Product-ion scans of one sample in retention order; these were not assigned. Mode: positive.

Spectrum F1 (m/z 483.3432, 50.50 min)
msms = [(171.010, 229), (329.267, 740), (343.278, 383), (353.317, 190), (409.198, 143), (423.318, 244), (425.379, 244), (427.419, 162), (441.444, 136), (447.451, 137), (465.244, 752), (466.459, 999), (473.515, 181), (475.068, 435)]

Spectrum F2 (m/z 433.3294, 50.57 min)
msms = [(99.081, 154), (127.054, 722), (141.051, 886), (148.960, 349), (275.164, 993), (289.111, 999), (293.219, 410), (307.223, 357), (321.030, 145), (345.114, 77), (375.347, 63), (397.466, 72), (415.434, 298), (416.357, 173)]

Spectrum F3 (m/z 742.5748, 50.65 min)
msms = [(184.002, 999), (502.472, 123), (601.663, 435), (627.662, 127), (657.577, 26), (669.382, 22), (683.065, 73), (683.706, 133), (684.650, 23), (698.716, 22), (706.844, 24), (707.728, 22), (724.505, 35), (725.670, 106)]

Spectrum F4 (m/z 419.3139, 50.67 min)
msms = [(71.105, 136), (85.090, 243), (113.080, 243), (127.044, 948), (141.074, 286), (148.939, 455), (261.141, 261), (265.218, 210), (275.156, 999), (289.300, 282), (293.240, 746), (401.401, 854), (402.402, 197), (410.958, 380)]

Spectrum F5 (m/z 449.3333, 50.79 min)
msms = [(86.008, 131), (99.030, 280), (141.052, 823), (142.090, 527), (143.077, 134), (149.013, 187), (289.153, 366), (290.123, 765), (291.153, 999), (308.183, 394), (309.215, 318), (431.392, 481), (432.367, 129), (433.242, 188)]

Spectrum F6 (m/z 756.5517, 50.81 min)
msms = [(184.002, 759), (551.730, 36), (573.669, 198), (697.593, 999), (698.656, 36), (738.793, 64)]

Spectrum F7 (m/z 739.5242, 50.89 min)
msms = [(347.281, 100), (371.312, 999), (372.357, 255), (597.616, 118), (598.703, 740), (641.808, 172), (649.355, 101), (679.564, 175), (680.694, 406), (681.769, 356), (707.547, 105), (719.010, 94), (721.530, 257), (722.382, 288)]

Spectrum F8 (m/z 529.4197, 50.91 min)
msms = [(122.094, 32), (123.028, 392), (125.014, 95), (140.020, 36), (169.968, 235), (267.300, 41), (325.317, 94), (372.311, 30), (425.270, 448), (456.519, 33), (465.372, 260), (510.758, 31), (511.597, 165), (512.461, 999)]

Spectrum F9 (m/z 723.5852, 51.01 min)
msms = [(184.093, 168), (202.033, 57), (283.271, 113), (302.188, 184), (340.300, 999), (341.266, 110), (366.413, 57), (422.485, 52), (467.315, 113), (583.596, 142), (599.611, 165), (623.558, 861), (624.603, 188), (625.660, 81)]

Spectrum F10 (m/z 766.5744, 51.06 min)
msms = [(184.012, 999), (526.475, 79), (583.729, 41), (625.688, 430), (668.766, 21), (681.621, 21), (707.623, 442), (708.876, 23), (749.074, 44), (749.728, 72)]

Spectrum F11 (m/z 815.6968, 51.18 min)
msms = [(183.957, 999), (545.474, 31), (629.729, 45), (630.700, 301), (632.655, 39), (717.576, 48), (755.659, 71), (756.595, 182), (757.699, 112), (772.675, 70), (773.752, 43), (783.591, 31), (797.769, 355), (798.524, 41)]

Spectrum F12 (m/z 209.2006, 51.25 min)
msms = [(97.111, 145), (98.129, 47), (123.025, 102), (133.049, 35), (137.182, 104), (149.060, 999), (153.198, 167), (163.175, 62), (165.172, 84), (167.043, 293), (168.066, 198), (191.127, 552)]

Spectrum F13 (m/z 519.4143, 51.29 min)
msms = [(252.158, 186), (293.368, 161), (301.746, 197), (314.357, 156), (405.836, 168), (443.485, 185), (456.920, 161), (459.505, 219), (461.451, 504), (477.290, 824), (483.279, 151), (500.772, 272), (502.552, 216), (510.754, 999)]

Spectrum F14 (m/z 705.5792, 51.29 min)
msms = [(125.000, 26), (184.073, 999), (185.077, 280), (186.077, 111)]

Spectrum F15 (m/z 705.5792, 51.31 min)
msms = [(184.044, 999), (185.012, 366), (186.015, 146), (581.733, 32), (647.693, 21), (687.726, 198), (688.699, 25)]

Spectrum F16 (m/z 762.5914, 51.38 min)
msms = [(183.969, 999), (185.041, 211), (186.023, 64), (378.291, 30), (577.575, 289), (578.329, 33), (621.500, 95), (692.021, 30), (703.800, 40), (704.640, 28), (719.640, 91), (733.247, 40), (744.769, 80), (745.686, 48)]

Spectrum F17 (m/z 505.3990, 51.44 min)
msms = [(313.278, 79), (347.205, 133), (363.268, 139), (413.413, 136), (417.447, 122), (444.838, 89), (445.543, 220), (447.405, 129), (451.133, 142), (473.654, 131), (487.575, 999), (488.503, 430), (496.908, 290), (497.558, 141)]

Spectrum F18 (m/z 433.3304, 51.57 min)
msms = [(85.028, 379), (99.047, 298), (127.033, 845), (141.027, 750), (148.934, 292), (275.068, 966), (289.158, 999), (293.241, 263), (307.230, 425), (321.060, 149), (323.012, 90), (375.208, 54), (397.333, 81), (416.381, 172)]

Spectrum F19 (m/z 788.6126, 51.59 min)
msms = [(184.015, 983), (184.969, 72), (603.658, 999), (605.662, 39), (647.712, 128), (690.532, 23), (728.750, 36), (729.655, 857), (730.652, 57), (745.641, 33), (770.817, 62)]

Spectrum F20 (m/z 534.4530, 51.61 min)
msms = [(239.136, 72), (312.383, 65), (447.529, 135), (474.467, 109), (475.553, 69), (476.505, 62), (479.013, 70), (489.528, 214), (491.969, 254), (493.056, 119), (499.575, 66), (516.537, 999), (517.584, 675), (525.520, 191)]

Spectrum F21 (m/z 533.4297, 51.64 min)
msms = [(197.115, 140), (421.426, 99), (423.517, 100), (445.515, 96), (449.425, 104), (457.423, 98), (471.284, 99), (473.476, 197), (475.571, 317), (492.117, 96), (497.576, 339), (515.495, 999), (516.591, 516), (524.879, 167)]

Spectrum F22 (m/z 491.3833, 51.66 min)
msms = [(237.108, 50), (243.209, 54), (270.224, 108), (291.340, 48), (325.723, 64), (419.488, 48), (431.503, 133), (433.422, 199), (435.533, 72), (455.665, 71), (473.522, 999), (474.417, 177), (482.732, 99), (483.413, 93)]

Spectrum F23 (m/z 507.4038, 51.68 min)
msms = [(253.105, 124), (271.050, 129), (283.225, 125), (335.219, 68), (363.326, 70), (418.707, 89), (419.385, 74), (445.389, 97), (447.449, 349), (448.704, 99), (461.445, 310), (462.494, 591), (489.504, 999), (490.422, 322)]

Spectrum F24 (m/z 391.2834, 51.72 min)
msms = [(113.057, 313), (148.931, 999), (166.938, 232), (261.210, 125), (279.136, 896)]

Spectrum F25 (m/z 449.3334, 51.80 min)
msms = [(85.050, 361), (99.039, 181), (141.073, 807), (142.114, 619), (143.119, 155), (149.070, 101), (289.188, 274), (290.153, 608), (291.253, 999), (308.219, 270), (309.217, 341), (389.362, 105), (398.650, 73), (432.886, 114)]

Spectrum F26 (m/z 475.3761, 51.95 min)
msms = [(84.998, 316), (99.102, 590), (113.113, 286), (141.065, 690), (148.939, 207), (155.103, 438), (169.107, 492), (289.150, 999), (303.129, 697), (307.317, 288), (317.210, 865), (321.337, 192), (335.294, 197), (419.332, 397)]

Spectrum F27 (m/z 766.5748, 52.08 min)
msms = [(184.013, 999), (480.412, 25), (496.451, 34), (526.524, 130), (561.520, 24), (583.662, 32), (625.635, 429), (628.008, 25), (668.740, 27), (707.752, 480), (708.659, 41), (734.387, 23), (749.019, 33), (749.784, 81)]

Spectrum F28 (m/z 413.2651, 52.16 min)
msms = [(129.127, 32), (171.137, 39), (189.026, 44), (275.226, 31), (287.261, 31), (301.161, 999), (302.240, 77), (313.388, 46), (325.341, 37), (339.355, 56), (357.286, 53), (377.376, 27), (391.455, 29), (395.436, 267)]

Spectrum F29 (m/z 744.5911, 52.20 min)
msms = [(184.037, 999), (184.986, 33), (465.374, 23), (504.493, 47), (602.535, 23), (603.747, 286), (621.707, 67), (726.880, 49), (727.727, 57)]

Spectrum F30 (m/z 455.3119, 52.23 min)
msms = [(223.131, 56), (267.285, 54), (315.301, 119), (325.282, 49), (329.330, 87), (330.269, 93), (356.195, 46), (369.759, 46), (395.325, 140), (397.469, 89), (420.459, 41), (429.945, 142), (437.363, 999), (438.460, 452)]

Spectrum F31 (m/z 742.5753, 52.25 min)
msms = [(183.976, 999), (480.508, 43), (502.498, 51), (600.591, 34), (601.655, 210), (627.688, 48), (683.586, 145), (707.603, 49), (725.065, 45), (725.750, 46)]

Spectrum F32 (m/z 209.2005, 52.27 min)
msms = [(97.023, 174), (109.077, 79), (121.126, 190), (123.038, 135), (137.136, 43), (139.050, 270), (149.151, 745), (151.163, 65), (153.846, 184), (164.176, 252), (167.098, 144), (168.128, 365), (177.166, 62), (191.210, 999)]

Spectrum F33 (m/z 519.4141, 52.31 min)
msms = [(235.194, 55), (251.230, 78), (281.101, 63), (417.883, 96), (443.378, 75), (461.554, 175), (469.855, 68), (475.752, 70), (477.686, 74), (484.549, 106), (501.504, 999), (502.372, 321), (503.662, 154), (510.698, 183)]

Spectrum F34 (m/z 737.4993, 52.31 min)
msms = [(184.073, 999), (185.076, 274), (186.078, 211), (190.202, 60), (247.865, 45), (511.258, 253), (567.323, 673), (623.386, 743), (717.671, 44)]

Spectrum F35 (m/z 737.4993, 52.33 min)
msms = [(184.106, 42), (185.155, 35), (623.536, 999), (627.698, 24), (639.747, 22), (677.955, 24), (678.890, 34), (680.412, 143), (681.619, 225), (701.554, 26), (719.737, 32)]

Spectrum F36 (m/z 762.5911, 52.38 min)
msms = [(184.016, 999), (184.974, 223), (186.128, 85), (505.363, 25), (506.369, 28), (577.666, 160), (621.643, 85), (638.702, 30), (664.645, 31), (702.616, 22), (719.502, 90), (727.795, 21), (744.634, 27), (745.503, 38)]

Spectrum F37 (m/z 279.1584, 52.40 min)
msms = [(109.129, 29), (118.954, 24), (149.049, 250), (163.116, 23), (165.063, 32), (166.958, 316), (205.061, 999), (221.206, 32), (233.032, 26), (237.113, 31), (261.264, 324), (262.172, 23)]

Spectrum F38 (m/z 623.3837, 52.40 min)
msms = [(455.198, 83), (511.260, 999), (567.323, 785), (623.384, 184)]

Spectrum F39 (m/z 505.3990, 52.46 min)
msms = [(217.007, 45), (271.198, 36), (339.294, 38), (377.280, 33), (410.193, 35), (415.325, 34), (421.342, 46), (445.443, 87), (447.288, 44), (469.667, 46), (487.515, 999), (488.476, 138), (489.233, 88), (496.992, 212)]

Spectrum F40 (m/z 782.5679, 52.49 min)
msms = [(183.962, 999), (598.775, 27), (599.611, 172), (722.627, 156), (723.586, 836)]

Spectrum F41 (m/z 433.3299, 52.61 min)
msms = [(99.133, 198), (127.039, 658), (141.040, 702), (148.934, 272), (275.079, 938), (289.132, 999), (293.244, 345), (307.214, 312), (321.059, 107), (322.882, 63), (373.251, 33), (415.360, 180), (416.365, 127), (425.437, 38)]

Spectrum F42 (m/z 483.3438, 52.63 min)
msms = [(226.266, 102), (329.264, 355), (330.175, 141), (343.325, 331), (344.266, 90), (395.453, 208), (423.378, 135), (425.398, 93), (440.923, 107), (447.720, 124), (464.688, 136), (465.481, 999), (466.553, 931), (474.907, 238)]

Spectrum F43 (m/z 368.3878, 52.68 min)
msms = [(172.185, 145), (215.186, 104), (287.118, 141), (308.322, 219), (309.330, 618), (310.234, 299), (311.327, 215), (312.366, 255), (324.338, 130), (326.163, 146), (327.153, 108), (333.266, 104), (350.226, 999), (351.275, 324)]

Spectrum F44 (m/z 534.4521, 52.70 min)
msms = [(195.094, 330), (321.251, 350), (335.327, 565), (349.295, 197), (434.745, 101), (447.471, 104), (474.708, 138), (475.423, 154), (478.543, 101), (489.510, 352), (492.381, 143), (516.598, 651), (517.546, 999), (525.694, 282)]

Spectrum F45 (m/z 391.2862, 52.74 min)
msms = [(71.042, 94), (113.023, 257), (148.931, 999), (166.959, 219), (261.073, 145), (279.156, 848), (373.367, 47)]

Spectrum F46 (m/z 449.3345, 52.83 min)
msms = [(85.020, 278), (99.111, 322), (100.067, 88), (141.116, 999), (142.055, 702), (143.075, 136), (289.145, 381), (290.109, 843), (291.205, 951), (307.101, 70), (308.197, 316), (309.151, 333), (413.465, 97), (431.420, 595)]

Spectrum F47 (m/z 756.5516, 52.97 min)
msms = [(183.996, 552), (551.688, 30), (573.559, 191), (615.483, 24), (697.532, 999), (698.648, 49), (747.889, 32)]

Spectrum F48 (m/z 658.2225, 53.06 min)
msms = [(163.060, 62), (237.079, 999), (238.080, 303), (239.075, 412), (311.098, 51), (313.096, 42)]

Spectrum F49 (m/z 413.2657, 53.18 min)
msms = [(171.044, 41), (255.281, 39), (269.291, 53), (287.326, 59), (297.351, 44), (299.321, 46), (301.131, 999), (302.189, 164), (313.168, 58), (339.259, 93), (353.382, 200), (374.410, 105), (395.430, 368), (396.387, 113)]

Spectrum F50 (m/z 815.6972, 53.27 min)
msms = [(183.957, 999), (630.598, 406), (674.522, 142), (717.639, 48), (730.749, 36), (756.455, 228), (757.746, 88), (770.825, 21), (772.588, 72), (773.959, 23), (783.629, 31), (797.737, 240), (798.614, 38)]

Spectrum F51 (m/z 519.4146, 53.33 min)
msms = [(267.214, 60), (274.015, 55), (319.292, 69), (405.484, 55), (457.321, 65), (459.404, 49), (460.514, 82), (461.549, 173), (463.519, 61), (471.747, 95), (483.670, 138), (501.518, 999), (502.587, 223), (511.254, 128)]

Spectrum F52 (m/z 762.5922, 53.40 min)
msms = [(183.988, 999), (185.021, 166), (186.021, 54), (505.510, 29), (577.720, 72), (621.586, 136), (638.658, 21), (639.671, 23), (703.636, 32), (719.650, 181), (744.889, 49), (745.719, 40)]

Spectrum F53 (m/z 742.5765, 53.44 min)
msms = [(183.980, 999), (502.424, 115), (599.586, 47), (600.672, 44), (601.678, 632), (627.598, 43), (645.463, 65), (683.670, 122), (699.640, 26), (707.671, 44), (712.519, 27), (724.602, 91), (725.695, 81)]

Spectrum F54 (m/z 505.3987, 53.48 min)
msms = [(306.914, 61), (321.711, 73), (331.799, 53), (373.363, 51), (419.879, 65), (435.366, 55), (445.400, 243), (446.231, 63), (447.419, 124), (460.504, 93), (462.347, 48), (487.561, 999), (488.493, 249), (497.128, 80)]

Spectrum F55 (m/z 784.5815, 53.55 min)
msms = [(184.023, 999), (184.951, 43), (463.364, 36), (480.327, 20), (528.481, 72), (529.417, 28), (601.716, 80), (643.782, 21), (724.698, 83), (725.642, 365), (726.715, 24), (741.628, 24), (742.701, 20), (766.803, 22)]

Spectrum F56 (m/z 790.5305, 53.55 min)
msms = [(95.085, 21), (125.000, 30), (184.073, 999), (185.077, 105), (186.077, 29), (265.252, 22), (649.519, 256)]

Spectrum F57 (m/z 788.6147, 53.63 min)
msms = [(184.041, 999), (185.071, 51), (603.685, 371), (647.726, 31), (729.657, 336), (745.778, 30), (770.864, 53)]

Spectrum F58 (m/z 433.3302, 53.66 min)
msms = [(85.058, 418), (99.107, 147), (127.079, 655), (141.051, 783), (148.988, 300), (275.150, 987), (289.096, 999), (293.252, 284), (301.299, 42), (307.223, 331), (321.053, 103), (322.997, 92), (415.406, 383), (416.358, 156)]

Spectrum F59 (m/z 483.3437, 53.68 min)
msms = [(329.208, 632), (343.313, 359), (349.209, 105), (357.320, 116), (395.367, 169), (423.324, 191), (425.492, 141), (426.235, 94), (447.395, 262), (464.527, 205), (465.464, 999), (466.533, 701), (474.809, 302), (475.577, 125)]

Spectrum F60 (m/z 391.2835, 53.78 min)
msms = [(71.105, 99), (113.046, 253), (148.933, 999), (166.937, 214), (261.071, 123), (279.118, 830), (373.400, 44)]

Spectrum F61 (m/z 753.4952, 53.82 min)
msms = [(340.294, 86), (392.379, 496), (393.418, 407), (570.603, 60), (612.741, 118), (629.688, 65), (639.484, 80), (655.721, 248), (663.672, 51), (677.813, 52), (693.617, 68), (694.624, 999), (695.537, 210), (735.649, 251)]

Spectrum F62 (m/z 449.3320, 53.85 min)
msms = [(145.822, 132), (149.023, 999), (150.026, 794), (151.028, 199), (157.205, 135), (189.986, 141), (194.248, 139), (222.839, 156), (234.030, 138), (259.921, 124), (381.671, 147), (392.678, 126), (424.152, 145)]

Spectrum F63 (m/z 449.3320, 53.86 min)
msms = [(85.061, 322), (86.051, 156), (99.040, 222), (141.152, 999), (142.108, 810), (143.114, 169), (149.945, 148), (289.208, 319), (290.142, 864), (291.126, 799), (308.176, 336), (309.264, 341), (431.403, 873), (433.181, 101)]

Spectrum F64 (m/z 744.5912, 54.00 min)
msms = [(184.057, 999), (185.119, 35), (504.512, 85), (603.667, 511), (621.582, 129), (629.753, 22), (647.736, 28), (685.587, 40), (686.647, 26), (701.616, 52), (726.862, 48), (727.761, 38)]

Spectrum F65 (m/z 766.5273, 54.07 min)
msms = [(95.085, 27), (109.101, 20), (119.086, 22), (121.101, 20), (125.000, 25), (184.073, 999), (203.179, 24), (265.253, 22), (339.289, 162), (625.518, 273)]

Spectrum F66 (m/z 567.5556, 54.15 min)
msms = [(237.150, 232), (238.091, 138), (367.971, 210), (428.322, 119), (429.510, 280), (448.134, 144), (468.206, 941), (507.303, 146), (509.612, 604), (511.458, 325), (531.512, 119), (549.555, 999), (550.726, 505), (555.923, 136)]

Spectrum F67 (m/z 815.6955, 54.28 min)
msms = [(183.970, 999), (185.022, 33), (629.830, 26), (630.725, 236), (674.599, 104), (717.652, 45), (755.661, 50), (756.684, 152), (757.692, 32), (772.544, 90), (797.726, 363)]

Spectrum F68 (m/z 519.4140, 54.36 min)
msms = [(175.146, 52), (177.126, 53), (237.242, 82), (255.217, 57), (291.177, 72), (407.435, 74), (453.230, 52), (461.565, 137), (473.758, 123), (483.746, 56), (487.372, 53), (501.517, 999), (502.485, 322), (511.064, 80)]

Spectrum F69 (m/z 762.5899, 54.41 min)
msms = [(184.002, 999), (184.979, 179), (186.005, 91), (378.371, 22), (577.628, 71), (621.644, 230), (622.621, 30), (639.910, 26), (650.759, 21), (703.502, 34), (719.577, 278), (720.686, 31), (744.892, 49), (745.826, 39)]

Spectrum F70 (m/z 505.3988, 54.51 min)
msms = [(179.163, 54), (207.183, 40), (233.273, 40), (291.222, 42), (295.237, 40), (355.148, 45), (439.463, 102), (441.928, 41), (447.416, 52), (454.966, 43), (459.536, 65), (487.543, 999), (488.388, 187), (496.824, 150)]

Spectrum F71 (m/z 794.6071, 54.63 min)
msms = [(183.995, 928), (526.527, 68), (611.657, 37), (651.771, 63), (652.759, 83), (653.661, 999), (699.502, 30), (734.747, 33), (735.637, 500), (736.708, 49), (759.664, 38), (762.753, 28), (776.955, 77), (777.790, 65)]

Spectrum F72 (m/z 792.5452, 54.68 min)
msms = [(184.004, 102), (605.662, 36), (606.628, 41), (607.679, 261), (651.645, 999), (733.647, 95)]

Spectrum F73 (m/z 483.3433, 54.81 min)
msms = [(227.161, 102), (297.319, 87), (315.338, 78), (329.335, 416), (343.268, 400), (395.657, 133), (421.657, 70), (425.384, 103), (427.476, 137), (441.520, 148), (447.538, 103), (465.342, 999), (466.413, 911), (475.137, 185)]

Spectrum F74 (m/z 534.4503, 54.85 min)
msms = [(253.139, 73), (266.171, 103), (343.265, 72), (452.429, 147), (473.467, 107), (474.515, 108), (476.424, 258), (491.442, 101), (492.593, 163), (502.587, 81), (516.609, 814), (517.452, 999), (525.687, 318), (526.531, 117)]

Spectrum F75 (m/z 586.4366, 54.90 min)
msms = [(418.251, 113), (474.313, 999), (530.376, 544), (586.439, 96)]

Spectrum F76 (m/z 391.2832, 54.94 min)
msms = [(71.017, 120), (113.109, 313), (148.983, 999), (167.016, 247), (261.071, 140), (279.159, 991)]

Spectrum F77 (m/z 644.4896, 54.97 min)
msms = [(109.100, 52), (117.009, 43), (133.086, 90), (173.134, 60), (213.836, 46), (338.923, 41), (356.403, 42), (393.195, 38), (474.312, 544), (504.758, 41), (530.375, 999), (530.949, 63), (586.438, 445)]

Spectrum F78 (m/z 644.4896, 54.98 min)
msms = [(275.972, 28), (291.314, 28), (358.321, 35), (385.381, 28), (386.425, 56), (446.690, 25), (455.692, 47), (516.546, 28), (545.044, 42), (570.799, 31), (586.582, 999), (608.922, 54), (626.580, 231), (627.644, 298)]

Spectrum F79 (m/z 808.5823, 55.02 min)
msms = [(184.031, 999), (184.834, 31), (526.595, 21), (623.654, 30), (624.649, 91), (625.663, 179), (747.705, 56), (748.671, 621), (749.665, 838)]

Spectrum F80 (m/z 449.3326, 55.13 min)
msms = [(85.088, 409), (99.112, 311), (141.103, 959), (143.157, 187), (149.050, 80), (150.059, 95), (289.274, 423), (290.199, 668), (291.201, 999), (308.289, 299), (309.291, 264), (389.420, 70), (399.402, 63), (432.651, 90)]

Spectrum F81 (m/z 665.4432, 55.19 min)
msms = [(177.131, 69), (283.180, 999), (284.185, 197), (395.471, 38), (465.507, 105), (479.304, 44), (553.366, 74), (605.568, 141), (607.676, 153), (609.537, 162), (629.716, 91), (630.793, 338), (647.608, 971), (648.689, 347)]

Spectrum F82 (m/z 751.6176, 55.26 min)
msms = [(102.091, 212), (123.117, 63), (146.981, 46), (184.169, 218), (202.107, 48), (302.195, 181), (311.295, 45), (361.273, 52), (362.276, 47), (368.351, 999), (394.367, 51), (611.494, 38), (651.529, 172), (751.618, 682)]

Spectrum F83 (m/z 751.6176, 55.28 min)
msms = [(184.145, 130), (302.231, 186), (361.383, 175), (362.393, 189), (364.312, 183), (365.306, 170), (368.434, 999), (390.360, 731), (391.349, 406), (610.670, 448), (627.785, 261), (651.669, 616), (692.664, 176), (733.745, 270)]

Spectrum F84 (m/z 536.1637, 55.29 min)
msms = [(147.066, 100), (149.045, 585), (167.055, 97), (221.084, 154), (223.064, 121), (225.043, 43), (239.095, 54), (281.051, 999), (299.061, 919), (326.965, 115), (341.018, 160), (344.976, 230), (359.029, 141), (415.037, 599)]

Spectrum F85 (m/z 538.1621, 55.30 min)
msms = [(149.045, 933), (151.041, 242), (167.055, 156), (221.084, 178), (281.051, 884), (282.051, 363), (283.048, 999), (299.061, 730), (300.062, 373), (301.059, 904), (343.015, 204), (346.974, 292), (361.026, 206), (417.034, 966)]

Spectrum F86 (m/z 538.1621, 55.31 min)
msms = [(281.088, 94), (282.099, 45), (283.097, 120), (299.016, 37), (301.102, 38), (504.358, 35), (505.232, 431), (521.198, 999)]

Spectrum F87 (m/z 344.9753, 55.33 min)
msms = [(111.127, 99), (137.107, 64), (243.076, 88), (245.132, 138), (261.261, 160), (265.130, 85), (284.279, 55), (285.003, 124), (287.331, 74), (289.271, 45), (327.289, 999), (329.086, 72), (336.176, 150)]

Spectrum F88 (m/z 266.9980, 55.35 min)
msms = [(223.978, 257), (224.979, 999)]

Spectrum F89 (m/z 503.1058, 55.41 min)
msms = [(147.065, 181), (149.045, 999), (167.055, 175), (221.084, 242), (239.095, 84), (281.051, 774), (299.061, 698), (326.965, 213), (341.018, 196), (344.976, 441), (359.028, 186), (362.277, 25), (399.006, 25), (415.036, 499)]

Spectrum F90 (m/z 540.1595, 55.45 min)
msms = [(149.045, 775), (151.041, 529), (281.051, 297), (282.051, 275), (283.048, 999), (284.048, 343), (285.045, 429), (300.062, 274), (301.059, 949), (302.059, 334), (303.056, 410), (417.035, 278), (418.035, 276), (419.033, 812)]

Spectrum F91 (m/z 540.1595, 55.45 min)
msms = [(281.116, 27), (282.152, 22), (283.077, 105), (284.071, 29), (285.116, 43), (301.075, 28), (506.251, 43), (507.232, 409), (523.192, 999)]

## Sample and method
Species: Papio anubis
Mass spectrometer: LTQ Orbitrap Velos (Thermo Scientific)
Sample: material: fetal cardiac tissue
Dataset: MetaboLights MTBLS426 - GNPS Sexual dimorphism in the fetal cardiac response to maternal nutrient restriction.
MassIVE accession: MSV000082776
